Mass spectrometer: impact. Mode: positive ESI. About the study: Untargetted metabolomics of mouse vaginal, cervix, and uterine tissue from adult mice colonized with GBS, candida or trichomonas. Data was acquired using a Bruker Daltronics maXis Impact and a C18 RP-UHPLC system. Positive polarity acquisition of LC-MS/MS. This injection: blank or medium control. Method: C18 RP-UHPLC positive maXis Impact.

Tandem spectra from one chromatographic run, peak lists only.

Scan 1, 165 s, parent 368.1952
176.109 : 6.9%, 177.112 : 1.8%, 193.949 : 2.5%, 283.141 : 13.3%, 310.916 : 2.5%, 327.883 : 1.9%, 328.929 : 1.7%, 332.880 : 1.5%, 352.877 : 1.6%, 368.196 : 100.0%

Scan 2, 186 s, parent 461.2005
285.131 : 1.1%, 428.852 : 1.2%, 446.866 : 1.0%, 459.185 : 23.1%, 461.200 : 100.0%

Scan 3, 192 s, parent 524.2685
129.101 : 10.7%, 524.270 : 100.0%

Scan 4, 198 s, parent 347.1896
98.059 : 7.3%, 99.045 : 6.0%, 138.093 : 5.5%, 176.109 : 5.9%, 202.110 : 6.6%, 258.131 : 7.9%, 262.134 : 9.2%, 269.924 : 8.2%, 276.887 : 5.6%, 347.192 : 100.0%

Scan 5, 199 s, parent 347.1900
142.018 : 5.7%, 178.124 : 5.6%, 202.110 : 6.8%, 262.133 : 5.7%, 265.138 : 5.1%, 305.161 : 8.3%, 347.189 : 100.0%

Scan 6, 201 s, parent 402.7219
133.970 : 5.6%, 265.144 : 4.3%, 317.667 : 6.4%, 320.672 : 3.8%, 329.897 : 3.8%, 360.197 : 11.7%, 360.699 : 6.3%, 402.721 : 100.0%

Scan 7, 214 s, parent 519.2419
434.740 : 7.4%, 435.242 : 5.6%, 465.817 : 5.5%, 477.266 : 29.6%, 477.765 : 16.8%, 516.801 : 5.7%, 517.227 : 30.5%, 517.299 : 8.0%, 519.242 : 100.0%

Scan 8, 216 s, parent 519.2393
337.107 : 6.2%, 434.740 : 5.4%, 477.264 : 40.4%, 477.765 : 11.6%, 478.265 : 11.1%, 517.227 : 16.5%, 517.301 : 7.6%, 519.242 : 100.0%

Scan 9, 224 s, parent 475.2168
84.080 : 3.7%, 102.092 : 100.0%, 123.118 : 38.0%, 128.110 : 5.9%, 184.170 : 9.6%, 403.195 : 3.9%, 426.284 : 3.6%, 473.196 : 4.2%, 473.287 : 48.8%, 475.215 : 94.2%

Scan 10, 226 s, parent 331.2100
290.902 : 5.7%, 294.904 : 3.7%, 298.892 : 4.4%, 299.904 : 3.7%, 329.195 : 21.4%, 331.211 : 100.0%

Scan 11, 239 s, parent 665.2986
475.219 : 2.9%, 622.025 : 6.4%, 663.289 : 8.0%, 665.299 : 100.0%

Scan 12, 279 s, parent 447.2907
381.856 : 4.6%, 445.223 : 6.0%, 445.278 : 100.0%, 447.294 : 64.3%
